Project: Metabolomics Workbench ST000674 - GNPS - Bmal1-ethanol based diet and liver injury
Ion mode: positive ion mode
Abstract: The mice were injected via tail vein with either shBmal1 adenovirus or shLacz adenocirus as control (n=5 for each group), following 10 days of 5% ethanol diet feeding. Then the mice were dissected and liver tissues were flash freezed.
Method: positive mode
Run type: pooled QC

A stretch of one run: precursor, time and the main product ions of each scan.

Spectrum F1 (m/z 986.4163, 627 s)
strong (>30%): 986.4181
medium (5-30%): 88.1132 102.1289
weak (<5%): 89.1172 103.1339 116.1425 873.3253 895.8928

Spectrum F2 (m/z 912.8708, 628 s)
strong (>30%): 591.5302 632.6308 894.8579
medium (5-30%): 264.2679 287.2357 565.5148 593.5452 599.5046 611.5022 613.5176 614.6211 615.5349 625.5206 627.5318 630.6168 639.5252 830.7290 895.7689

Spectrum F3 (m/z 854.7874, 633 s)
strong (>30%): 854.7958
medium (5-30%): 551.5002 552.4964 553.5032 554.5122 555.5125 577.5181 578.5202 579.5217 580.5266 581.5288
weak (<5%): 608.5502

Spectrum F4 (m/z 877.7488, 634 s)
strong (>30%): 577.5154 578.5186 603.5312 604.5349
medium (5-30%): 575.5018 576.5057 579.5319 580.5348 860.7761
weak (<5%): 265.2530

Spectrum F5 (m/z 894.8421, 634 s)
strong (>30%): 577.5115 578.5189 603.5371 604.5377 894.8385
medium (5-30%): 88.1143 575.4994 576.3865 576.5005 579.5384 580.5455 829.6935 859.6918 877.8079
weak (<5%): 325.0898 577.5377 579.5260 605.5333

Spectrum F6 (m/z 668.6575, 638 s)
strong (>30%): 369.3513 370.3545 371.3579

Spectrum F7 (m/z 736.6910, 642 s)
strong (>30%): 88.1136 736.6899
medium (5-30%): 88.0767 116.1433 431.2755 701.5689 719.5850
weak (<5%): 178.9989 431.2887 683.5565 687.7000 701.3857 719.7464

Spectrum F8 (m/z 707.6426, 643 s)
strong (>30%): 59.0643 369.3513
medium (5-30%): 184.0701
weak (<5%): 410.3788

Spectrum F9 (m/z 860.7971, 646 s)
strong (>30%): 561.5217 563.5368 587.5373
medium (5-30%): 184.0740 565.5554 573.4920 575.5021 589.5476 601.5247 759.5640 759.5827 843.7794 843.8051
weak (<5%): 577.5070 601.5029 603.5261 825.8317 857.7471

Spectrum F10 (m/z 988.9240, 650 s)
strong (>30%): 988.9182
medium (5-30%): 102.1281
weak (<5%): 88.1135 971.8281 985.7914

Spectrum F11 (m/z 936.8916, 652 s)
strong (>30%): 936.8905
medium (5-30%): 88.1133

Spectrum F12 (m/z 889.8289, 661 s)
strong (>30%): 889.8236
medium (5-30%): 184.0788 589.5565 590.5389 590.5630 591.5362 592.5756 594.5972 605.5383 607.5578 616.5729 620.6058 758.5751 788.6173 802.7017 872.8130
weak (<5%): 606.5352 632.5625

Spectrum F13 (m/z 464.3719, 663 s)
strong (>30%): 74.0982 464.3703
medium (5-30%): 88.1119 102.1314 405.1723 447.1233
weak (<5%): 171.1349 343.0132 447.0942

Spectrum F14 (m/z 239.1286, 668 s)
strong (>30%): 163.0737 180.9767
medium (5-30%): 59.0520 80.9472 80.9526 82.0675 89.0667 105.0328 161.0287

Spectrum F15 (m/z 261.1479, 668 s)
strong (>30%): 98.9742 140.0028 141.0090 141.0446 201.0652 201.0819 242.9728
medium (5-30%): 99.9839 102.1259 139.0041 142.0399 158.9934 160.0371 200.9160 201.0041 201.0521 202.0410 242.9857

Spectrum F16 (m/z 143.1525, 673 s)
strong (>30%): 143.1550
medium (5-30%): 59.0628 84.0825 101.1095
weak (<5%): 60.0486 71.0549 83.0488 102.0918 115.0561

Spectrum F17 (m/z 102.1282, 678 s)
strong (>30%): 58.0688 60.0482 102.1292
medium (5-30%): 60.0848 72.0825 74.0986

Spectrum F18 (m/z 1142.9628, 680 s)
strong (>30%): 429.3731 445.3670 1142.9669
medium (5-30%): 369.3506 427.3567 1107.9451 1125.9050 1125.9399
weak (<5%): 739.5952 1107.8892

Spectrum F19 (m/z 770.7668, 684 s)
strong (>30%): 753.7476 770.7744
medium (5-30%): 184.0738 447.4916 473.5064 475.5223
weak (<5%): 471.4926 490.5332 569.5998

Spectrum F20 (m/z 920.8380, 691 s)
strong (>30%): 623.5717 920.8406
medium (5-30%): 369.3517 647.5745

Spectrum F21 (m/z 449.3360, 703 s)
strong (>30%): 59.0633 449.3402
weak (<5%): 88.1135

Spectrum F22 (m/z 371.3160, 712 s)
strong (>30%): 59.0635 88.1132 129.0548 371.3201
medium (5-30%): 101.0589 102.1291 111.0462 116.1459 147.0646 173.1350 241.1920 259.1897 266.9985 284.1948 311.0074 311.0428 354.3832 355.0650

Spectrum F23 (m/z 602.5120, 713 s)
strong (>30%): 88.1134 602.5150
medium (5-30%): 416.2608 417.2618 525.2180 537.2505
weak (<5%): 89.0618 133.0866 585.4495

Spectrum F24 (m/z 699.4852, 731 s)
strong (>30%): 699.4915
medium (5-30%): 579.5341 601.5144

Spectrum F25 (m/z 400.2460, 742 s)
strong (>30%): 88.1131 400.2464
medium (5-30%): 74.0982

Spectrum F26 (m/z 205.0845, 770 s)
strong (>30%): 127.9548 128.9561 163.9679 169.9660 170.9680 186.9922 187.9927
medium (5-30%): 119.9772 122.9441 145.0564 146.9119

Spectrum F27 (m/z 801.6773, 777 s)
strong (>30%): 801.6809
medium (5-30%): 184.0725 219.1742
weak (<5%): 783.5554 783.6525

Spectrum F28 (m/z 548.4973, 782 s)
strong (>30%): 149.0587 419.3504 475.4121 548.5029
medium (5-30%): 107.0496 163.1098 167.0704 531.4769

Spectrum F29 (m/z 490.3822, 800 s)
strong (>30%): 100.1130 490.3879
medium (5-30%): 88.1133 473.2769
weak (<5%): 83.0862 149.0248 310.1696 395.2283 455.3365

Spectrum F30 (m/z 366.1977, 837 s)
strong (>30%): 88.1128 279.0927
medium (5-30%): 201.0460 366.1979

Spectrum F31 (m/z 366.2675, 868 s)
strong (>30%): 88.1130 279.0927
medium (5-30%): 201.0477 366.2643

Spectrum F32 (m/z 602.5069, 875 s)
strong (>30%): 88.1130 602.5111
medium (5-30%): 416.2548 417.2616
weak (<5%): 525.2118 525.2288 537.2504 555.2693

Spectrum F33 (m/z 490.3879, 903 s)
strong (>30%): 100.1128 490.3899
medium (5-30%): 88.1136 391.2892 455.3337
weak (<5%): 83.0891

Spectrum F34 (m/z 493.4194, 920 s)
strong (>30%): 102.1284
medium (5-30%): 103.1316 364.1754 476.2956

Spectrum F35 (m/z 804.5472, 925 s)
strong (>30%): 804.5479
medium (5-30%): 413.2657 414.2688 621.4844 745.4749
weak (<5%): 599.5274 744.4480 744.4691 751.4906

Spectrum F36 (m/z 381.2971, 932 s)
strong (>30%): 381.2958
medium (5-30%): 88.1131 102.1291 103.1325 260.9581 320.9490
weak (<5%): 195.1208 216.9305 279.0867 280.0943 294.1863 320.9947 321.1172 321.1400 321.1615 362.9961 364.3050 364.3185

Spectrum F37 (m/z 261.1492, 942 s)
strong (>30%): 98.9759 99.9821 201.0620 242.9706
medium (5-30%): 88.1151 124.0245 140.0005 141.0051 141.0405 142.0352 159.0070 159.0354 159.9982 200.9290 201.0212 201.0949 243.0093 244.1867

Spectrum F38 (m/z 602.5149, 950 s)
strong (>30%): 88.1137 602.5115
medium (5-30%): 417.2591
weak (<5%): 416.2591 525.2167 537.2516 585.4309

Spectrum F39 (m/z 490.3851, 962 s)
strong (>30%): 100.1131 490.3903
medium (5-30%): 88.1142
weak (<5%): 83.0874 102.1285 149.0233 455.3356 473.2968

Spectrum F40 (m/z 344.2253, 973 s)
strong (>30%): 327.0087 327.0772
medium (5-30%): 98.9849 174.9924 215.0252 250.9998 327.2023 344.2278
weak (<5%): 251.0455

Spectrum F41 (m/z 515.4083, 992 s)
strong (>30%): 455.2185 515.4152
medium (5-30%): 88.1130 143.0156 329.2144 413.2643 414.2637 437.2131
weak (<5%): 102.1302 115.0217 125.1073 414.2476 455.2906

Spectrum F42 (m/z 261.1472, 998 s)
strong (>30%): 98.9765 201.0680 242.9723
medium (5-30%): 88.1127 99.9788 140.0010 141.0048 141.0391 142.0347 156.9690 158.9965 159.0300 160.0024 160.0350 200.9230 200.9684 201.0085 201.0202

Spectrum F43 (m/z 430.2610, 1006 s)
strong (>30%): 88.1134 102.1281
medium (5-30%): 196.9628

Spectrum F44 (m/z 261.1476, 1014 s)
strong (>30%): 98.9762 141.0404 201.0659 242.9738
medium (5-30%): 88.1128 99.9800 140.0023 141.0067 142.0347 156.9732 159.0309 160.0001 160.0365 200.9291 200.9455 200.9664 201.0155 202.1080

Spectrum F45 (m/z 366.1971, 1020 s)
strong (>30%): 88.1136 279.0934
medium (5-30%): 201.0460 296.9189 366.1997

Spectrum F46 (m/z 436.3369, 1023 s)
strong (>30%): 149.0229 391.2844 436.3383
medium (5-30%): 88.1126 167.0360 271.9681 271.9821 419.3177
weak (<5%): 213.9338 263.0565 279.1538 376.0685

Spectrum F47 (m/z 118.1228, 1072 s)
strong (>30%): 86.0981 118.1233
medium (5-30%): 58.0683 72.0832 100.1129 101.1212
weak (<5%): 74.0623

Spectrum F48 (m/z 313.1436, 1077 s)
strong (>30%): 91.0554 149.0239 313.1455
medium (5-30%): 205.0858

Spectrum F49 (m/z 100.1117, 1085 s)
strong (>30%): 55.0581 83.0874 100.1139
weak (<5%): 58.0712

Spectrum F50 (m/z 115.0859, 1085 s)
strong (>30%): 56.0506 73.0413 115.0891
medium (5-30%): 58.0583 74.0628 97.0777
weak (<5%): 57.0491 72.0853 96.9523

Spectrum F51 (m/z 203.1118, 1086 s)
strong (>30%): 82.9996 101.0084 143.0556
medium (5-30%): 102.0936 143.0175 144.0359

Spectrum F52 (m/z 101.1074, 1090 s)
strong (>30%): 59.0635 101.1089
weak (<5%): 60.0469 84.0898

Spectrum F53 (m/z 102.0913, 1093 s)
strong (>30%): 60.0477 102.0937
medium (5-30%): 58.0683 60.0849 74.0985

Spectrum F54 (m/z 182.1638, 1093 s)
strong (>30%): 182.1667
medium (5-30%): 84.0831 98.9764 99.0949 105.0500 119.0587 123.0945 136.0897 164.0802
weak (<5%): 124.0838 164.1202

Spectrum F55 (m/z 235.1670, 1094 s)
strong (>30%): 235.1683
medium (5-30%): 179.1005 179.1080 218.1104
weak (<5%): 57.0711 57.0762 98.9750 123.0475 157.0116 158.0540 193.0715 216.9513

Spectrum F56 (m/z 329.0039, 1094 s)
strong (>30%): 98.9835 174.9936 176.9805 329.0064
medium (5-30%): 80.9746 162.9290 224.9635 250.9981 252.9848 252.9994

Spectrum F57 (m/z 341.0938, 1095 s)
strong (>30%): 341.0909
medium (5-30%): 114.9145 152.0569 158.9069 174.9729 218.9517 220.9320 228.0979 280.9202
weak (<5%): 158.8985 158.9923 219.0166 220.9411 229.0443 280.9529 281.0487 296.9584

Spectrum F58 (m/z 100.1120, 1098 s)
strong (>30%): 55.0577 83.0865 100.1137

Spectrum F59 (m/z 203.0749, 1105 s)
strong (>30%): 82.9996 101.0079 143.0533
medium (5-30%): 101.9500 143.0200
weak (<5%): 101.9728

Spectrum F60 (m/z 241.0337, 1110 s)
strong (>30%): 180.9780
medium (5-30%): 98.9776 140.0025

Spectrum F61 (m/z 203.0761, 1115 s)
strong (>30%): 82.9989 101.0096 143.0553
medium (5-30%): 142.9756 142.9859 143.0164 186.1145
weak (<5%): 128.9543 161.1051 185.0474

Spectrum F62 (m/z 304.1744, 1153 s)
strong (>30%): 113.0586 262.9804
medium (5-30%): 98.9714 138.9692 287.1491
weak (<5%): 140.0424 159.0322

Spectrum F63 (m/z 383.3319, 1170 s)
strong (>30%): 383.3310
medium (5-30%): 130.9318 172.9789 322.9893
weak (<5%): 59.0635 81.0724 112.9209 216.9654 218.9106 218.9461 256.9635 262.9048 262.9363 321.0213 323.1533 325.2855 338.9967 366.2149

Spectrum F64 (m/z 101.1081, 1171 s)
strong (>30%): 59.0643 101.1092
medium (5-30%): 60.0483
weak (<5%): 56.0615 84.0924

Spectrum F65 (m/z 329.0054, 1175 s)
strong (>30%): 98.9841 174.9911 252.9968 329.0025
medium (5-30%): 80.9723 162.9262 176.9874 180.9365 222.8904 250.9946

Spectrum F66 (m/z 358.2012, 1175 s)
strong (>30%): 341.0918
medium (5-30%): 152.0608 229.0434 256.9615 313.1413

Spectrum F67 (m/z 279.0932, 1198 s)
strong (>30%): 98.9761 158.9957 159.0323 279.0929
medium (5-30%): 149.0220 201.0450 219.0161 219.0538 219.0903
